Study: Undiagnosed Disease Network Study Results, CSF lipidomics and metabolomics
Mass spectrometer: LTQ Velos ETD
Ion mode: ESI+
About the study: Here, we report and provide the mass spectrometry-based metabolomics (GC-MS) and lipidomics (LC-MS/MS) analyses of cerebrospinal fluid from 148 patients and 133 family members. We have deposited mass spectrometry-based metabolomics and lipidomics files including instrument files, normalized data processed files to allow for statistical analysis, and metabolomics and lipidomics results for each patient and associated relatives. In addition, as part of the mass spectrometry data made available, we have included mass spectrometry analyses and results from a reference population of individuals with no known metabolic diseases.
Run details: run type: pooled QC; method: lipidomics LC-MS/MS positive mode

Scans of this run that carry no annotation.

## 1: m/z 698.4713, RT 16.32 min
ions:
  129.874: 5
  193.147: 6
  201.143: 6
  264.901: 6
  275.325: 6
  291.914: 5
  387.101: 10
  397.799: 5
  499.242: 100
  552.085: 6
  555.303: 74
  611.372: 12
  641.774: 6
  673.074: 5
  685.350: 6

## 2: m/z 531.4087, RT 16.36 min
ions:
  97.108: 2
  111.122: 10
  123.005: 2
  125.134: 3
  167.131: 4
  169.181: 1
  185.180: 4
  273.171: 44
  291.157: 31
  345.169: 100
  345.820: 3
  363.192: 2
  513.353: 53

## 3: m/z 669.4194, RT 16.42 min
ions:
  295.270: 4
  305.151: 4
  363.429: 6
  388.244: 3
  401.117: 6
  403.163: 5
  429.322: 13
  471.267: 3
  509.792: 4
  537.393: 4
  539.322: 8
  545.250: 3
  581.190: 5
  583.998: 6
  602.442: 5
  609.439: 7
  611.307: 100
  652.582: 10

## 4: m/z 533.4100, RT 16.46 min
ions:
  97.087: 3
  111.113: 12
  112.135: 5
  125.059: 6
  167.165: 5
  185.194: 6
  273.163: 19
  274.208: 22
  275.177: 37
  291.174: 12
  292.245: 20
  293.195: 28
  345.271: 25
  346.267: 58
  347.238: 100
  513.415: 3
  514.538: 31
  515.431: 84

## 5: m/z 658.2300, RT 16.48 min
ions:
  163.061: 6
  165.057: 1
  237.080: 100
  238.081: 29
  239.077: 41
  311.099: 4
  312.099: 3
  313.097: 4
  357.069: 1

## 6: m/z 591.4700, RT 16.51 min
ions:
  253.165: 3
  325.179: 5
  345.152: 5
  385.107: 5
  447.312: 3
  468.237: 3
  503.433: 3
  506.053: 4
  515.301: 4
  529.349: 4
  531.487: 9
  532.348: 18
  533.352: 36
  555.126: 6
  559.128: 4
  572.486: 6
  573.380: 100
  574.396: 55

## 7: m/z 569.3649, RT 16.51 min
ions:
  107.859: 5
  116.119: 4
  118.026: 5
  160.169: 5
  274.234: 6
  281.204: 5
  306.035: 5
  329.156: 15
  345.768: 5
  457.170: 8
  515.985: 5
  531.389: 5
  537.767: 5
  569.368: 100

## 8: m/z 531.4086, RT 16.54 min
ions:
  97.118: 2
  111.132: 9
  123.058: 2
  125.126: 3
  167.163: 4
  255.172: 1
  273.217: 40
  291.211: 30
  345.260: 100
  363.304: 1
  512.203: 2
  513.431: 53

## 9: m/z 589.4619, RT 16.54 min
ions:
  221.020: 2
  236.951: 2
  327.321: 2
  328.235: 2
  335.170: 2
  394.279: 2
  425.163: 2
  457.553: 3
  501.444: 2
  513.375: 2
  529.456: 4
  530.234: 2
  531.403: 100
  532.083: 2
  553.306: 2
  569.057: 2
  570.367: 3
  571.432: 5

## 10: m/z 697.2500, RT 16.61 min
ions:
  311.298: 17
  469.376: 32
  523.301: 16
  525.359: 17
  567.205: 17
  583.288: 22
  609.395: 24
  612.055: 40
  612.988: 25
  615.200: 30
  637.329: 80
  638.151: 34
  639.349: 50
  653.040: 34
  653.670: 19
  654.810: 20
  679.374: 100
  680.380: 40

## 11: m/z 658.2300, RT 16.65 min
ions:
  163.061: 6
  165.058: 2
  181.073: 1
  237.080: 100
  238.081: 30
  239.077: 42
  311.099: 5
  312.099: 3
  313.096: 4
  385.110: 1

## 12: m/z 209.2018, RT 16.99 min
ions:
  121.165: 8
  125.014: 3
  133.149: 3
  137.152: 4
  138.126: 3
  139.134: 18
  149.037: 50
  152.107: 30
  153.104: 12
  163.152: 12
  166.206: 5
  167.087: 38
  168.061: 3
  173.175: 2
  181.166: 4
  182.214: 41
  191.070: 100
  209.200: 98

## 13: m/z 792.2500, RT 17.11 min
ions:
  184.111: 9
  357.136: 7
  429.132: 11
  430.091: 8
  431.109: 14
  447.080: 7
  503.060: 11
  504.237: 17
  505.157: 29
  520.991: 10
  707.496: 6
  732.173: 6
  741.278: 7
  742.282: 16
  743.265: 100
  757.274: 19
  774.435: 7
  775.314: 8

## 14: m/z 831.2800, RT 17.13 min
ions:
  183.989: 10
  385.210: 8
  476.223: 8
  519.302: 8
  643.529: 8
  647.539: 9
  701.365: 8
  711.637: 19
  746.131: 16
  771.388: 100
  772.558: 30
  773.371: 14
  795.459: 10
  801.508: 12
  809.413: 8
  812.871: 15
  813.525: 22
  814.718: 17

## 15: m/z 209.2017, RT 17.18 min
ions:
  97.118: 2
  99.075: 3
  113.123: 6
  121.127: 4
  124.160: 6
  135.155: 6
  139.176: 26
  149.010: 58
  149.901: 3
  151.189: 9
  152.126: 19
  163.209: 9
  167.086: 41
  173.202: 3
  177.086: 3
  182.220: 40
  190.167: 7
  191.080: 100

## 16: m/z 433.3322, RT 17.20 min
ions:
  85.075: 43
  127.097: 81
  141.114: 84
  149.002: 20
  275.053: 100
  289.090: 97
  293.129: 21
  307.156: 23
  320.865: 10
  322.944: 8
  345.241: 5
  349.026: 6
  373.165: 9
  375.089: 6
  377.255: 7
  389.181: 9
  415.247: 23
  416.298: 27

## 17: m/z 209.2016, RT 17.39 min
ions:
  99.126: 2
  107.087: 3
  123.134: 3
  124.144: 10
  133.139: 2
  135.101: 3
  139.127: 27
  149.057: 61
  152.167: 29
  163.194: 12
  166.929: 38
  167.873: 3
  173.102: 3
  177.213: 4
  181.170: 9
  182.236: 59
  183.207: 2
  191.105: 100

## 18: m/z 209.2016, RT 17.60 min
ions:
  100.079: 20
  111.146: 5
  113.138: 5
  124.099: 12
  135.070: 6
  139.155: 30
  149.049: 72
  151.163: 9
  152.156: 31
  153.148: 13
  163.102: 6
  166.156: 8
  167.092: 42
  177.054: 3
  181.197: 7
  182.197: 54
  191.086: 100
  192.145: 17

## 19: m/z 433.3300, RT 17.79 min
ions:
  85.096: 40
  127.078: 63
  141.135: 78
  149.085: 17
  275.089: 100
  289.194: 89
  293.154: 30
  307.157: 21
  320.942: 9
  322.947: 5
  373.091: 7
  373.882: 4
  375.130: 5
  377.141: 6
  397.160: 4
  401.332: 4
  415.269: 24
  416.228: 24

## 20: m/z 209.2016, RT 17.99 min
ions:
  83.114: 3
  111.125: 2
  124.101: 12
  133.134: 5
  139.143: 31
  147.028: 2
  149.006: 54
  151.040: 8
  152.199: 24
  153.179: 17
  165.198: 2
  167.102: 45
  168.122: 2
  173.182: 4
  177.211: 3
  182.160: 46
  191.117: 100
  192.158: 14

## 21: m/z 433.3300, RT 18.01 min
ions:
  85.075: 44
  99.060: 17
  127.083: 65
  141.107: 78
  149.049: 20
  275.062: 100
  288.084: 4
  289.120: 96
  293.101: 28
  307.242: 22
  320.977: 9
  322.855: 6
  373.044: 7
  377.207: 5
  397.384: 7
  415.249: 17
  416.187: 21
  424.743: 4

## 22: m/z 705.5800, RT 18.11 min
ions:
  125.000: 2
  184.074: 100
  185.077: 25
  186.078: 11

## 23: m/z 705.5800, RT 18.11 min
ions:
  184.019: 100
  185.043: 28
  186.047: 10
  686.561: 5
  687.594: 12

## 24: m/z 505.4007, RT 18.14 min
ions:
  363.344: 4
  375.061: 8
  405.667: 9
  417.212: 7
  429.169: 5
  430.442: 10
  445.180: 11
  446.234: 7
  447.304: 15
  449.384: 11
  469.333: 8
  473.426: 9
  487.352: 38
  488.230: 44
  495.748: 7
  496.864: 82
  497.501: 29
  505.397: 100

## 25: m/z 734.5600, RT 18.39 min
ions:
  184.005: 100
  185.022: 19
  186.032: 4
  685.117: 20
  717.575: 1

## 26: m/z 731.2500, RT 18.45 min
ions:
  125.000: 2
  163.061: 2
  184.074: 100
  185.077: 14
  237.080: 57
  238.081: 22
  311.099: 4
  312.101: 2

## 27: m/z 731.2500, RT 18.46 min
ions:
  184.066: 15
  185.041: 2
  237.061: 8
  238.059: 4
  311.126: 1
  681.274: 13
  682.156: 100
  712.605: 2

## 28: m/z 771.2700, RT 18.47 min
ions:
  154.875: 3
  162.956: 100
  166.974: 3
  184.074: 66
  219.174: 4
  236.238: 4
  335.989: 3
  351.118: 3
  408.654: 3
  515.138: 4
  549.491: 9
  615.298: 3
  711.435: 68
  712.441: 38

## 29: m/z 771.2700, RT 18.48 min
ions:
  184.011: 4
  587.543: 2
  588.478: 2
  589.479: 1
  590.667: 3
  608.561: 1
  711.424: 100
  712.454: 52

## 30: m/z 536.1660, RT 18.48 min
ions:
  147.066: 16
  149.045: 47
  167.056: 5
  207.033: 2
  221.085: 14
  223.065: 11
  225.044: 3
  239.096: 4
  281.052: 100
  297.084: 1
  299.063: 61
  326.967: 15
  341.019: 17
  344.978: 18
  355.071: 3
  359.030: 10
  415.039: 45
  503.109: 2

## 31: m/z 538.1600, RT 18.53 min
ions:
  147.066: 27
  149.045: 77
  151.042: 22
  221.085: 17
  223.068: 11
  281.052: 93
  282.053: 44
  283.049: 100
  299.062: 56
  300.063: 24
  301.060: 58
  328.965: 22
  343.016: 20
  344.977: 10
  346.975: 24
  361.027: 12
  416.038: 11
  417.036: 74

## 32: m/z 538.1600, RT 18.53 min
ions:
  281.043: 8
  282.094: 4
  283.063: 11
  299.024: 2
  301.030: 2
  504.205: 2
  505.108: 35
  520.495: 9
  521.162: 100

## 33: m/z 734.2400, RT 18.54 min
ions:
  184.078: 81
  185.055: 16
  186.082: 1
  237.090: 3
  238.106: 2
  239.069: 4
  683.208: 2
  684.349: 11
  685.222: 100

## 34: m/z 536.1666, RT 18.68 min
ions:
  147.066: 17
  149.045: 41
  167.056: 5
  207.034: 1
  221.085: 13
  223.064: 10
  225.044: 3
  239.096: 4
  281.052: 100
  297.083: 1
  299.063: 58
  326.967: 12
  341.019: 14
  344.978: 14
  355.072: 3
  359.030: 10
  415.038: 45
  503.109: 3

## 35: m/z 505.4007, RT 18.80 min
ions:
  373.073: 4
  417.319: 6
  430.243: 3
  431.417: 3
  441.407: 3
  445.434: 10
  447.326: 8
  449.330: 3
  452.014: 4
  460.788: 3
  461.812: 4
  469.734: 7
  473.392: 4
  487.446: 28
  488.431: 27
  497.024: 43
  503.652: 3
  505.406: 100

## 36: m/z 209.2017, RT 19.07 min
ions:
  111.131: 4
  113.117: 2
  121.154: 2
  125.086: 2
  135.078: 10
  137.158: 3
  139.170: 26
  148.999: 68
  150.142: 3
  153.158: 14
  167.107: 47
  168.129: 3
  173.222: 4
  177.179: 3
  191.052: 100

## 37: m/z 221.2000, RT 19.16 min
ions:
  109.055: 6
  123.156: 7
  125.129: 6
  133.073: 7
  139.161: 3
  149.164: 8
  151.175: 2
  161.095: 18
  162.163: 10
  165.177: 7
  175.176: 27
  177.113: 7
  179.200: 20
  185.219: 5
  193.203: 11
  194.243: 3
  203.151: 100
  204.229: 15

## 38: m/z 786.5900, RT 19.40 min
ions:
  184.037: 100
  185.050: 26
  186.021: 9
  497.358: 1
  727.553: 4
  768.488: 1
  769.690: 2

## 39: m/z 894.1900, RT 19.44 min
ions:
  781.480: 6
  782.396: 9
  787.164: 17
  806.798: 4
  807.806: 4
  808.559: 44
  809.599: 15
  833.416: 6
  834.392: 8
  835.527: 6
  836.689: 9
  837.446: 100
  838.429: 86
  845.066: 7
  850.369: 4
  859.286: 7
  875.528: 8
  876.999: 77

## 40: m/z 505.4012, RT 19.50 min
ions:
  370.925: 9
  373.025: 5
  385.212: 8
  407.149: 5
  421.034: 6
  431.326: 7
  435.452: 5
  443.075: 5
  444.279: 5
  445.404: 16
  447.296: 27
  448.282: 6
  449.400: 8
  461.200: 7
  469.565: 6
  487.386: 47
  488.280: 49
  497.063: 100

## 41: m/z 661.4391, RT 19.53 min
ions:
  437.190: 2
  493.252: 24
  549.315: 84
  605.378: 100
  661.440: 48

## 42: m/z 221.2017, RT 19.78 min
ions:
  107.017: 7
  108.995: 14
  113.128: 11
  125.037: 12
  136.066: 6
  151.116: 6
  159.158: 6
  161.064: 38
  162.187: 10
  163.158: 15
  165.202: 11
  173.170: 8
  175.107: 13
  179.056: 31
  180.069: 7
  193.219: 20
  203.153: 100
  204.149: 28

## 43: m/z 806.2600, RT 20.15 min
ions:
  163.061: 3
  207.070: 1
  221.085: 1
  223.065: 2
  237.080: 100
  238.081: 26
  239.077: 25
  311.099: 5
  312.100: 2
  313.097: 3

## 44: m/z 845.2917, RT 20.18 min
ions:
  478.432: 53
  479.414: 17
  504.524: 100
  505.486: 21
  506.466: 15
  563.489: 13
  588.443: 19
  760.743: 24
  769.633: 16
  774.782: 35
  782.716: 15
  784.652: 65
  785.646: 34
  786.549: 14
  789.305: 17
  799.865: 13
  814.957: 25
  815.694: 14

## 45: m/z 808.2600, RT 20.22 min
ions:
  104.977: 2
  146.982: 9
  163.063: 5
  184.075: 6
  207.070: 2
  223.066: 2
  237.080: 100
  238.081: 48
  239.077: 76
  240.078: 14
  241.072: 7
  264.270: 13
  265.273: 7
  311.098: 4
  312.100: 4
  313.097: 6
  599.502: 2
  625.516: 6

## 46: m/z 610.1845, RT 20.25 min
ions:
  147.066: 5
  149.045: 14
  167.056: 2
  221.085: 32
  225.044: 2
  239.096: 9
  267.000: 12
  281.052: 22
  285.011: 21
  299.063: 13
  326.967: 3
  341.019: 1
  344.978: 3
  355.071: 100
  400.986: 16
  415.039: 11
  418.997: 4
  489.058: 2

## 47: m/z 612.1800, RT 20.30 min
ions:
  149.045: 20
  221.085: 37
  222.085: 11
  223.082: 14
  239.096: 10
  267.000: 11
  281.052: 20
  282.053: 10
  283.050: 15
  285.011: 19
  287.008: 17
  299.063: 11
  301.060: 9
  355.071: 68
  356.072: 38
  357.069: 100
  402.984: 23
  417.036: 13

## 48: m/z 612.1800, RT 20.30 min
ions:
  221.027: 4
  222.107: 1
  223.075: 3
  266.989: 1
  268.932: 1
  281.025: 4
  282.082: 2
  283.033: 4
  355.074: 57
  356.059: 35
  357.041: 100
  371.128: 3
  372.132: 2
  373.055: 6
  417.021: 1
  491.113: 1
  579.105: 8
  595.159: 7

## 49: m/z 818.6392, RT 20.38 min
ions:
  184.122: 6
  243.180: 3
  309.281: 4
  478.268: 7
  504.335: 44
  576.214: 3
  596.828: 4
  609.561: 3
  677.649: 33
  731.624: 5
  759.567: 24
  760.639: 100
  762.548: 3
  775.655: 9
  782.770: 19
  783.740: 14
  800.675: 7
  801.709: 17

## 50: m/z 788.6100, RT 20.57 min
ions:
  184.041: 100
  185.070: 26
  186.052: 7
  404.401: 2
  729.703: 3
  770.970: 3
  771.718: 6

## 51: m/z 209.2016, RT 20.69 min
ions:
  100.119: 17
  111.076: 3
  121.143: 5
  123.043: 7
  135.145: 3
  139.101: 46
  149.017: 69
  152.126: 42
  153.158: 17
  163.185: 6
  166.117: 10
  167.050: 48
  168.081: 3
  181.091: 5
  182.214: 77
  191.033: 100
  192.189: 21
  200.218: 3

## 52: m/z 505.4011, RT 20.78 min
ions:
  291.334: 7
  333.278: 8
  375.043: 11
  385.290: 6
  393.406: 9
  417.247: 6
  429.411: 18
  431.332: 16
  445.167: 13
  446.381: 10
  447.366: 51
  448.463: 8
  449.455: 33
  470.215: 10
  487.426: 54
  488.289: 67
  496.809: 100
  497.412: 80

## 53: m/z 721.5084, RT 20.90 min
ions:
  184.066: 31
  283.319: 23
  368.290: 15
  596.577: 24
  600.406: 15
  603.135: 15
  605.275: 21
  607.298: 16
  661.243: 81
  663.523: 81
  665.426: 16
  668.241: 16
  677.431: 15
  691.444: 23
  702.958: 27
  703.684: 100
  704.639: 29
  712.823: 39

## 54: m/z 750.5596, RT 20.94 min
ions:
  135.985: 2
  184.074: 100
  185.077: 19
  186.079: 7
  214.945: 2
  276.850: 2
  284.076: 2
  379.026: 2
  397.811: 2
  407.155: 2
  431.344: 2
  490.194: 2
  495.247: 3
  551.320: 6
  578.531: 1
  609.005: 2
  663.106: 2
  732.395: 2

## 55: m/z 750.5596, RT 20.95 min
ions:
  183.967: 100
  185.072: 28
  186.047: 6
  364.329: 4
  387.301: 3
  390.356: 4
  496.430: 7
  580.221: 3
  609.650: 5
  625.548: 11
  626.486: 32
  652.608: 3
  663.435: 52
  665.487: 4
  676.498: 4
  690.418: 3
  691.604: 4
  732.576: 14

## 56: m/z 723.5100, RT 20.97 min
ions:
  419.280: 2
  468.257: 1
  535.369: 2
  553.275: 1
  599.549: 12
  607.599: 2
  608.576: 6
  641.036: 1
  645.601: 2
  663.472: 48
  664.477: 100
  665.470: 4
  677.258: 1
  687.053: 3
  704.731: 4
  705.516: 21
  706.454: 20
  714.861: 2

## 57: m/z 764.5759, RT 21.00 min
ions:
  102.128: 100
  184.074: 3
  746.421: 1

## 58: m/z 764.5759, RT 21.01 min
ions:
  184.141: 22
  378.335: 29
  387.281: 24
  404.296: 27
  493.520: 13
  583.628: 27
  584.475: 16
  601.649: 22
  663.413: 100
  665.540: 10
  679.313: 10
  704.406: 13
  705.551: 10
  720.672: 12
  745.821: 13
  746.648: 35
  747.608: 37
  748.617: 26

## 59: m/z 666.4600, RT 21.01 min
ions:
  146.822: 2
  196.910: 2
  247.304: 2
  283.262: 3
  358.121: 2
  429.929: 2
  440.208: 6
  441.212: 12
  442.213: 10
  495.249: 3
  496.270: 33
  497.274: 97
  498.277: 92
  552.333: 11
  553.337: 53
  554.340: 100
  609.400: 9
  610.402: 30

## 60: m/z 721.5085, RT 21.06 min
ions:
  184.189: 15
  185.187: 48
  239.107: 7
  255.268: 17
  265.269: 7
  283.287: 19
  372.220: 10
  415.253: 7
  547.408: 18
  591.394: 8
  603.625: 11
  626.567: 37
  658.188: 26
  661.239: 100
  663.405: 40
  677.753: 38
  685.537: 15
  689.671: 18

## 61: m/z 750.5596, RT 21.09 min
ions:
  124.132: 3
  124.999: 3
  148.100: 2
  184.074: 100
  185.078: 18
  376.278: 3
  489.932: 3
  495.244: 7
  649.782: 3
  669.540: 3

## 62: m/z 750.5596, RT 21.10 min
ions:
  184.008: 100
  185.019: 20
  496.473: 7
  608.151: 8
  609.650: 13
  625.564: 14
  626.648: 17
  663.587: 29
  665.058: 11
  689.392: 7
  690.533: 7
  691.505: 16
  692.697: 12
  706.628: 15
  707.656: 13
  714.920: 7
  732.466: 43
  733.347: 10

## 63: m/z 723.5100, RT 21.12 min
ions:
  184.143: 11
  309.363: 6
  397.384: 5
  577.723: 6
  598.753: 10
  599.670: 22
  607.460: 7
  625.572: 9
  638.164: 10
  663.434: 48
  664.517: 100
  665.552: 9
  666.311: 6
  687.574: 6
  688.551: 5
  705.548: 86
  706.505: 86
  714.473: 10

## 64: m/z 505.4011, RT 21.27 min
ions:
  253.080: 5
  347.096: 3
  357.131: 4
  385.063: 3
  417.404: 4
  419.876: 4
  421.097: 8
  445.224: 7
  446.268: 6
  447.221: 20
  449.310: 5
  468.951: 5
  470.270: 3
  477.770: 4
  487.304: 31
  488.365: 27
  497.131: 81
  505.406: 100

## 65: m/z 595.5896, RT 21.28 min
ions:
  395.267: 1
  407.412: 1
  420.966: 1
  437.286: 1
  457.439: 1
  465.267: 2
  491.125: 1
  507.345: 1
  511.094: 1
  519.111: 2
  521.225: 1
  535.317: 6
  536.878: 8
  537.522: 100
  559.130: 1
  577.339: 8
  578.331: 3
  586.232: 4

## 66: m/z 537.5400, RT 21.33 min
ions:
  253.265: 2
  254.249: 5
  271.275: 4
  281.296: 49
  282.280: 100
  299.307: 95
  309.328: 2
  310.311: 5
  327.338: 4
  519.527: 3
  537.538: 17

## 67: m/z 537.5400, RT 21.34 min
ions:
  253.282: 4
  281.309: 100
  282.269: 17
  299.322: 31
  309.347: 5
  519.555: 11

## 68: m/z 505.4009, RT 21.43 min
ions:
  281.183: 5
  283.131: 10
  285.226: 4
  362.327: 9
  364.323: 10
  384.280: 5
  393.372: 4
  407.325: 4
  417.202: 6
  421.094: 4
  431.478: 5
  443.352: 6
  445.336: 15
  447.341: 11
  487.358: 34
  488.440: 34
  497.036: 98
  505.406: 100

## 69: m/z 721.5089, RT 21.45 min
ions:
  125.001: 2
  184.074: 100
  184.867: 2
  185.078: 12
  216.071: 2
  279.232: 1
  308.697: 1
  375.099: 2

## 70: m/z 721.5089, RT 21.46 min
ions:
  184.055: 100
  185.139: 14
  551.276: 8
  571.348: 7
  591.286: 16
  633.495: 7
  636.322: 11
  645.641: 7
  647.269: 7
  661.510: 30
  663.256: 23
  665.418: 8
  677.180: 10
  685.560: 9
  691.244: 9
  703.421: 38
  704.356: 17
  712.916: 7

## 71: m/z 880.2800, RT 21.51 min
ions:
  149.045: 1
  163.061: 5
  207.070: 2
  223.065: 4
  224.065: 1
  225.046: 1
  237.080: 100
  238.081: 27
  239.077: 23
  281.052: 2
  311.099: 6
  312.100: 2
  313.096: 2

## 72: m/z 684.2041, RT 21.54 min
ions:
  147.066: 9
  149.045: 25
  207.033: 9
  221.085: 43
  223.065: 6
  225.044: 24
  239.096: 11
  267.000: 9
  281.052: 18
  285.011: 15
  299.063: 11
  341.019: 100
  355.071: 61
  359.030: 64
  400.986: 16
  418.996: 4
  429.090: 39
  475.005: 7

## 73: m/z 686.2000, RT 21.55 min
ions:
  149.045: 49
  221.085: 70
  225.044: 36
  281.052: 23
  285.011: 21
  341.019: 100
  342.019: 58
  343.017: 97
  355.071: 61
  356.071: 36
  357.069: 62
  359.030: 65
  360.030: 37
  361.028: 67
  402.984: 20
  429.091: 24
  430.091: 20
  431.088: 51

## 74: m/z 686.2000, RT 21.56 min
ions:
  221.158: 2
  223.084: 1
  266.992: 2
  281.067: 1
  283.068: 1
  341.046: 8
  342.060: 5
  343.021: 10
  355.070: 13
  356.110: 7
  357.080: 14
  429.094: 47
  430.125: 39
  431.085: 100
  445.203: 2
  447.201: 3
  653.163: 2
  669.226: 3
